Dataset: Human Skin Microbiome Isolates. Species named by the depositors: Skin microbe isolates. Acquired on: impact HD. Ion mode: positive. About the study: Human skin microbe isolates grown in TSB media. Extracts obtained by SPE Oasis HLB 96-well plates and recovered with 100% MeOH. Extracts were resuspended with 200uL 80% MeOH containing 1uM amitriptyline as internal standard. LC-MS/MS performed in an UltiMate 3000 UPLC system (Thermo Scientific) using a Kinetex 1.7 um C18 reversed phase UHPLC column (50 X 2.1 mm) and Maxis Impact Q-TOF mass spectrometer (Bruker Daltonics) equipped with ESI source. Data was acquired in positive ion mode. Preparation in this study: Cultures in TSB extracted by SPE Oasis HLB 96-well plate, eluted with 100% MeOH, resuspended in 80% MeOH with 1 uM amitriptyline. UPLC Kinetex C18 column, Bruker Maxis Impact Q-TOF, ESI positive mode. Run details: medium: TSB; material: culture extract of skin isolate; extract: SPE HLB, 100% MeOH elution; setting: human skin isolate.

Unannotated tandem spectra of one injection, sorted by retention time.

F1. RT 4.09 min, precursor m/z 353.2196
strong (>30%): 353.218 351.204
medium (5-30%): 335.204 259.155 254.102 231.106 223.027 208.094 166.996 148.984 130.973 120.050 86.059 84.043

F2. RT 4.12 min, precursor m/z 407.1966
strong (>30%): 407.196
medium (5-30%): 351.130 211.124 197.108 129.073 120.050
weak (<5%): 405.251 263.066 231.105 226.137 169.111 130.976 110.039 70.026

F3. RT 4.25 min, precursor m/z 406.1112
strong (>30%): 406.109 335.125 334.122
medium (5-30%): 363.123 362.120 361.109 360.104 345.122 333.113 233.053 211.124 167.048 130.971 70.027

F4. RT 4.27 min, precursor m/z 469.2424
strong (>30%): 310.106 263.122 136.048 70.027
medium (5-30%): 311.110 292.094 266.147 231.106 226.136 217.115 130.973 129.073 120.050 110.039

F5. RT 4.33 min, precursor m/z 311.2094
strong (>30%): 209.097
medium (5-30%): 309.116 237.092 210.100 191.084 181.100 163.088 163.013 153.030 130.972 111.010 107.053 107.017 95.051

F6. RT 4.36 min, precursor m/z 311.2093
strong (>30%): 295.044 266.113 213.046 209.098 185.049 167.036
medium (5-30%): 298.038 267.114 248.100 205.017 195.034 153.030 130.972 111.012

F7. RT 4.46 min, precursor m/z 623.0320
strong (>30%): 623.031 558.014 540.004 477.985
medium (5-30%): 541.006 475.990 457.977 455.981 415.966 413.970 393.962 351.950 331.943 289.929

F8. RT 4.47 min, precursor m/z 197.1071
strong (>30%): 197.107 169.108 154.047 124.082 98.026 70.026
medium (5-30%): 155.053 153.039 141.110 116.954 111.996 100.041 98.942 72.042

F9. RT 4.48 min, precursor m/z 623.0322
strong (>30%): 623.031 558.014 540.004 477.984
medium (5-30%): 541.006 475.989 457.978 455.981 415.965 413.970 393.962 351.950 331.942 289.930

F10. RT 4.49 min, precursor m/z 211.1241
strong (>30%): 211.123 154.048 138.099 114.060 98.027 70.026
medium (5-30%): 183.126 155.128 153.038 127.057 111.995 110.029 92.985 86.060

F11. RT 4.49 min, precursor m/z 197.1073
strong (>30%): 197.107 169.108 154.048 124.082 98.026 70.026
medium (5-30%): 155.053 153.038 152.080 141.113 109.056 100.041 98.942 72.042

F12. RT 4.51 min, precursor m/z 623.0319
strong (>30%): 623.031 558.015 540.003 477.985
medium (5-30%): 541.006 475.990 457.979 455.983 415.965 413.970 393.963 351.951 331.943 289.929

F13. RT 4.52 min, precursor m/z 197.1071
strong (>30%): 197.107 169.108 154.048 124.082 98.026 70.026
medium (5-30%): 153.040 141.112 137.042 125.040 111.997 100.041 98.943 72.042

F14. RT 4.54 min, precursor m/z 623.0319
strong (>30%): 623.032 558.015 540.003 477.985
medium (5-30%): 541.006 475.989 457.978 455.983 415.966 413.971 393.963 351.950 331.942 289.929

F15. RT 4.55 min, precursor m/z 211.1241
strong (>30%): 211.124 183.128 154.047 138.099 114.060 98.026 70.027
medium (5-30%): 194.095 166.099 153.039 137.045 130.970 111.994 86.060

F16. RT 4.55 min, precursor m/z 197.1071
strong (>30%): 197.107 169.109 154.048 124.083 120.999 98.027 95.015 70.026
medium (5-30%): 153.040 149.031 141.111 100.042 98.942 72.043

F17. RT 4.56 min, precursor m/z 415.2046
strong (>30%): 119.055
medium (5-30%): 135.051 120.057 107.053 91.020
weak (<5%): 148.984 133.037

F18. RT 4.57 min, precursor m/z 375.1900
strong (>30%): 375.190 358.186 343.162
medium (5-30%): 360.188 359.190 344.166 319.125 302.120 211.059 179.029
weak (<5%): 345.160 195.062 154.990 138.993

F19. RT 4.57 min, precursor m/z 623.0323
strong (>30%): 623.032 558.014 540.003 477.985
medium (5-30%): 541.006 475.989 457.978 455.983 415.966 413.970 393.963 351.950 331.942 289.929

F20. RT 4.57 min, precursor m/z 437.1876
strong (>30%): 437.187 397.172
medium (5-30%): 415.184 398.179
weak (<5%): 416.191 399.182 375.189 303.105 229.136 129.074 120.052 116.039 110.040 84.044

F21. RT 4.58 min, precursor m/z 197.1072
strong (>30%): 197.107 169.109 154.047 124.083 98.026 70.027
medium (5-30%): 153.040 152.080 149.034 141.111 120.998 100.043 95.014 72.043

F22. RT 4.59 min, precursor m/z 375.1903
strong (>30%): 375.190 359.189 358.187 343.162
medium (5-30%): 360.187 344.166 319.124 302.121 211.059 195.062 179.029 154.991
weak (<5%): 345.164 212.063

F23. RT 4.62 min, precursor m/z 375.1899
strong (>30%): 375.190 359.190 358.186 343.162
medium (5-30%): 360.186 345.161 344.165 319.124 302.120 211.059 195.061 179.029 154.990
weak (<5%): 315.130

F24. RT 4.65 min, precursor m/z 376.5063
strong (>30%): 358.186 343.163 223.029 148.985 130.973
medium (5-30%): 359.192 319.130 318.230 211.124 166.996 120.049 115.055 110.039 70.026

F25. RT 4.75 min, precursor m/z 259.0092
strong (>30%): 166.998 148.985 130.972
medium (5-30%): 197.106 185.011 166.954 155.040 131.981 119.056 112.959 107.018 100.958 98.941 92.985

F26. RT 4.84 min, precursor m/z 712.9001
strong (>30%): 417.137 302.105 258.092 231.061 229.100 201.103 129.073 86.061
medium (5-30%): 399.129 274.107 199.159 189.064 187.050 176.012

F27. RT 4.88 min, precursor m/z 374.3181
strong (>30%): 255.215
medium (5-30%): 256.217 166.999 148.987 130.973
weak (<5%): 374.319 257.223 223.027 112.961

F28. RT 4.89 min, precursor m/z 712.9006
strong (>30%): 417.138 302.105 231.061 201.102 129.074 86.061
medium (5-30%): 399.129 286.126 284.148 229.100 199.158 189.065 176.015 159.065

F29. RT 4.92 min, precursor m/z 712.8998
strong (>30%): 417.134 302.104 231.061 229.100 201.104 129.073 86.061
medium (5-30%): 399.126 286.127 284.146 258.092 203.063 176.014 159.067

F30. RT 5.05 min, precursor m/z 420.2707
strong (>30%): 179.014 148.985 130.973
medium (5-30%): 413.969 360.243 331.945 312.243 242.231 211.123 196.044 166.997 119.980 100.956 95.050

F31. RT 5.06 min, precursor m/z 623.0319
strong (>30%): 623.032 558.016 540.004 477.984
medium (5-30%): 541.007 475.989 457.978 455.982 415.965 413.970 393.962 351.949 331.943 289.929

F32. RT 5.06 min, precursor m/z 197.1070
strong (>30%): 169.110 154.047 124.082 98.026
medium (5-30%): 197.106 153.040 141.110 126.049 111.995 100.042 98.941 80.013 72.042 70.026

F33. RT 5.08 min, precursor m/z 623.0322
strong (>30%): 623.032 558.014 540.004 477.985
medium (5-30%): 541.007 475.989 457.978 455.983 415.965 413.970 393.963 351.950 331.942 289.930

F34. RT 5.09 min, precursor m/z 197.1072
strong (>30%): 197.107 169.110 154.047 124.083 98.027 70.026
medium (5-30%): 180.079 153.041 141.110 100.042 98.942 72.043
weak (<5%): 137.044 134.974

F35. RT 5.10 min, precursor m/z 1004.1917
strong (>30%): 344.146
medium (5-30%): 1004.195 645.269 644.272 509.172 362.087 345.151 327.120 247.087 212.084
weak (<5%): 608.236 328.134 310.089 150.982

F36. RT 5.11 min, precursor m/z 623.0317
strong (>30%): 623.032 558.015 540.004 477.985
medium (5-30%): 541.006 475.989 457.978 455.982 415.966 413.970 393.963 351.950 331.944 289.931

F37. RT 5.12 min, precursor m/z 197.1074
strong (>30%): 154.048 124.081 98.026 70.026
medium (5-30%): 197.106 169.108 155.052 153.109 153.040 141.111 137.044 100.041 98.943 72.042

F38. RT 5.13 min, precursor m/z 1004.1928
strong (>30%): 344.146
medium (5-30%): 1004.203 345.144 327.123 247.090 212.085 150.983 148.986
weak (<5%): 644.256 362.094 328.122 195.053

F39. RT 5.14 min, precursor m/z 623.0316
strong (>30%): 623.032 558.014 540.004 477.985
medium (5-30%): 541.006 475.989 457.978 455.982 415.965 413.969 393.963 351.950 331.943 289.929

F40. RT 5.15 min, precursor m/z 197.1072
strong (>30%): 169.110 154.048 124.081 98.026 70.027
medium (5-30%): 197.107 195.093 155.056 153.042 141.111 137.040 111.996 100.042 72.041

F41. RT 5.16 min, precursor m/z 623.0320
strong (>30%): 623.031 540.004 477.985
medium (5-30%): 558.015 541.005 475.988 457.979 455.983 415.966 413.969 393.963 351.950 331.942 289.931

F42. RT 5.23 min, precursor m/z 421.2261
strong (>30%): 421.229 362.261 321.133 148.986 130.973 98.941
medium (5-30%): 419.267 289.930 221.034 211.124 205.019 166.998 112.959 82.943

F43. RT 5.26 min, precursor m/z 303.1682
strong (>30%): 170.990 152.977 136.982 120.983
medium (5-30%): 237.079 221.083 219.070 203.068 173.001 155.991 154.994 138.980 122.961 121.983

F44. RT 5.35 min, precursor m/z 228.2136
strong (>30%): 228.214
medium (5-30%): 148.062 116.073 102.059 88.041
weak (<5%): 181.073 158.133

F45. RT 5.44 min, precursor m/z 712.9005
strong (>30%): 417.136 302.105 231.062 201.102 86.061
medium (5-30%): 530.226 399.124 300.143 286.124 258.092 229.100 203.064 187.123 129.072

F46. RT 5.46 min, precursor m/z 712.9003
strong (>30%): 417.136 302.102 231.062 201.102 86.061
medium (5-30%): 286.128 284.148 274.106 258.091 247.062 229.101 199.161 187.121 129.073

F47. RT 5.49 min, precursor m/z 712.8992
strong (>30%): 417.135 302.102 231.062 201.102 86.060
medium (5-30%): 530.224 399.128 300.142 286.127 284.148 258.093 229.102 187.123 129.074

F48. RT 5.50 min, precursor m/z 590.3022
strong (>30%): 311.282
medium (5-30%): 510.337 312.286
weak (<5%): 547.292 511.348 244.067

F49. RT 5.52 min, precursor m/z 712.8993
strong (>30%): 417.136 302.106 231.061 201.103 86.061
medium (5-30%): 530.230 399.125 300.140 284.149 258.092 229.100 199.160 187.122 129.073

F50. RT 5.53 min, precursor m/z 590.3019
strong (>30%): 311.282
medium (5-30%): 312.287 244.066
weak (<5%): 547.283 510.345 313.287

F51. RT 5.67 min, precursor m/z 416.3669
strong (>30%): 312.286 311.282 251.032 132.073
medium (5-30%): 416.366 363.162 308.097 307.097 133.079 121.070 119.057 114.061 109.070 88.040

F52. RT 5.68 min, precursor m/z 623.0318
strong (>30%): 623.031 558.014 540.004 477.985
medium (5-30%): 541.006 475.989 457.978 455.982 415.965 413.971 393.963 351.952 331.943 289.929

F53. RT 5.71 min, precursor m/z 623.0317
strong (>30%): 623.032 558.015 540.005 477.986
medium (5-30%): 541.005 475.989 457.977 455.982 415.966 413.970 393.962 351.951 331.944 289.930

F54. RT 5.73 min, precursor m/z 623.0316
strong (>30%): 623.031 558.015 540.004 477.985
medium (5-30%): 541.005 475.989 457.980 455.983 415.966 413.969 393.963 351.950 331.942 289.929

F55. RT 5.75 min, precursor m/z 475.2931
strong (>30%): 363.162 307.097 251.031
medium (5-30%): 364.163 308.100 252.035
weak (<5%): 419.224 147.091

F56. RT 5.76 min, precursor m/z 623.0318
strong (>30%): 623.032 558.015 540.004 477.984
medium (5-30%): 541.006 475.990 457.978 455.982 415.966 413.968 393.964 351.951 331.943 289.929

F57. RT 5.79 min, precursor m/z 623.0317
strong (>30%): 623.032 558.015 540.003 477.985
medium (5-30%): 541.007 475.988 457.978 455.982 415.964 413.970 393.963 351.951 331.943 289.929

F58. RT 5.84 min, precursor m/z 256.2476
strong (>30%): 256.246
medium (5-30%): 116.075 102.059 88.042
weak (<5%): 200.179 197.105 195.090 186.161 155.036 130.092 93.037 83.048 74.022

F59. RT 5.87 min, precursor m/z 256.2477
strong (>30%): 256.248
medium (5-30%): 130.093 102.058 88.040
weak (<5%): 197.105 148.061 144.108 130.971 116.079

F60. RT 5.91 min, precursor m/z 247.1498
strong (>30%): 154.048 148.061 124.057 120.050
medium (5-30%): 165.087 149.064 121.053 103.024 98.027

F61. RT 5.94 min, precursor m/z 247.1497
strong (>30%): 124.057
medium (5-30%): 172.093 154.047 153.042 148.060 125.061 120.050 107.029 98.026 93.035 70.028

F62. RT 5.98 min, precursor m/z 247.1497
strong (>30%): 124.057
medium (5-30%): 189.089 172.090 165.088 154.048 148.059 120.051 107.028 98.028 70.025
weak (<5%): 148.986 105.036

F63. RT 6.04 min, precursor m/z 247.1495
strong (>30%): 148.061 124.057
medium (5-30%): 154.048 153.041 120.050 107.027 98.026
weak (<5%): 245.116 70.028

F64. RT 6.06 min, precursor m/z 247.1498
strong (>30%): 124.057 120.050
medium (5-30%): 172.088 165.090 154.046 148.060 107.028 98.026 83.024 70.027

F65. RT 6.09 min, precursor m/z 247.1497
strong (>30%): 124.057
medium (5-30%): 165.089 154.047 148.061 120.051 98.025 70.027
weak (<5%): 153.038 107.029 83.026

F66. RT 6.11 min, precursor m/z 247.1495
strong (>30%): 124.057 120.050
medium (5-30%): 189.090 165.089 154.046 148.059 113.004 107.027 98.027
weak (<5%): 155.050 153.039 91.019 70.025

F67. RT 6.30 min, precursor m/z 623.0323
strong (>30%): 623.032 558.015 540.003 477.984
medium (5-30%): 541.007 475.989 457.979 455.982 415.966 413.970 393.963 351.950 331.943 289.928

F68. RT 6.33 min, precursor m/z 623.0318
strong (>30%): 623.032 558.015 540.003 477.984
medium (5-30%): 541.006 475.990 457.979 455.982 415.967 413.970 393.962 351.949 331.943 289.929

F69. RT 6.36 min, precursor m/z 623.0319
strong (>30%): 623.032 558.015 540.004 477.986
medium (5-30%): 541.006 475.988 457.978 455.983 415.965 413.971 393.964 351.950 331.944 289.929

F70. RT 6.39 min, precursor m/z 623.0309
strong (>30%): 623.031 558.014 540.004 477.985
medium (5-30%): 541.006 475.989 457.979 455.982 415.966 413.970 393.963 351.950 331.943 289.929

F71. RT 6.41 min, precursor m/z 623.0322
strong (>30%): 623.032 540.004 477.985
medium (5-30%): 558.015 541.006 475.989 457.979 455.982 415.966 413.970 393.963 351.951 331.942 289.930

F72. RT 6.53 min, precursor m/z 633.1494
strong (>30%): 633.149
medium (5-30%): 361.023 357.057 356.059 355.062 299.047 286.991 284.996 225.043 224.045 223.046
weak (<5%): 358.059 301.042 167.030

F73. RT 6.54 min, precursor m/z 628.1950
strong (>30%): 355.060 299.049 284.996 225.025 223.045
medium (5-30%): 429.079 371.090 360.018 359.016 357.059 356.063 300.050 285.996 281.038

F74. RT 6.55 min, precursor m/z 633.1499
strong (>30%): 633.149
medium (5-30%): 361.014 358.059 357.058 356.062 355.060 301.046 300.049 299.055 286.996 284.996 225.046 223.043
weak (<5%): 224.045

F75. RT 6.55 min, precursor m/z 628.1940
strong (>30%): 356.061 355.060 299.049 284.996 223.044
medium (5-30%): 371.092 359.020 357.055 300.050 285.996 281.037 266.985 225.024 167.030

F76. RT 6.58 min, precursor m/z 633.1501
strong (>30%): 633.150
medium (5-30%): 359.018 358.058 357.059 356.061 355.063 301.048 300.052 299.048 286.990 284.995 225.041 224.047 223.044

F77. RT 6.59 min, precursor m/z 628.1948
strong (>30%): 359.017 356.061 355.060 299.048 284.997 225.025 223.045
medium (5-30%): 371.091 361.016 357.058 300.049 285.995 266.983 224.045

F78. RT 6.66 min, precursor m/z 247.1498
strong (>30%): 124.057
medium (5-30%): 165.091 154.047 148.061 120.050 107.028 103.021 98.026
weak (<5%): 245.113 153.040 125.060

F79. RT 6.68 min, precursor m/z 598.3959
strong (>30%): 598.396
medium (5-30%): 596.590 595.606 312.308
weak (<5%): 329.333 188.075

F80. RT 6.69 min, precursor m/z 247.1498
strong (>30%): 124.057
medium (5-30%): 165.088 154.046 148.060 125.062 120.051 107.026 83.024
weak (<5%): 153.041 103.021 98.026 70.026

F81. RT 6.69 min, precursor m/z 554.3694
strong (>30%): 554.369
medium (5-30%): 551.630 355.057 326.194 229.139 177.087 133.056
weak (<5%): 552.361 551.501 283.248 244.111 211.123 144.049 89.026

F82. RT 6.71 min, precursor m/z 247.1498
strong (>30%): 124.057
medium (5-30%): 165.089 154.048 148.060 125.060 120.050 107.028 98.027
weak (<5%): 189.093 172.090

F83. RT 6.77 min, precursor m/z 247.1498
strong (>30%): 124.057
medium (5-30%): 165.089 154.049 148.061 120.050 107.029 98.027
weak (<5%): 172.088 83.023 70.026

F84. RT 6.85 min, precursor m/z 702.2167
strong (>30%): 359.019 356.060 355.060 299.048 223.044
medium (5-30%): 430.081 429.084 371.095 360.017 357.059 300.051 284.996 225.026 149.018

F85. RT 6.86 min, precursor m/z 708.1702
strong (>30%): 708.174
medium (5-30%): 705.372 537.485 361.016 359.059 358.059 357.062 356.058 355.061 342.008 299.057 225.017 223.043 167.033

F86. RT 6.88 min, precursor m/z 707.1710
strong (>30%): 707.169
medium (5-30%): 361.015 360.017 359.019 358.060 357.057 356.059 355.060 301.045 299.050 286.995 284.994 225.035 223.045

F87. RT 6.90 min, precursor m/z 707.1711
strong (>30%): 707.169
medium (5-30%): 373.087 361.017 359.017 358.060 357.057 356.061 355.060 301.045 299.050 286.993 284.996 224.046 223.045

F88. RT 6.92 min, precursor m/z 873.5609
strong (>30%): 873.559
weak (<5%): 707.172 145.025

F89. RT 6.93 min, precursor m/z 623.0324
strong (>30%): 623.031 558.014 540.004 477.985
medium (5-30%): 541.007 475.989 457.979 455.982 415.966 413.970 393.963 351.952 331.943 289.930

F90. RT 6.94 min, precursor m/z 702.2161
strong (>30%): 359.018 356.060 355.060 299.048 284.995 223.046
medium (5-30%): 429.080 371.093 360.020 357.057 341.010 300.050 281.036 225.023

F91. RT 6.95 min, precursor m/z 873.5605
strong (>30%): 873.558
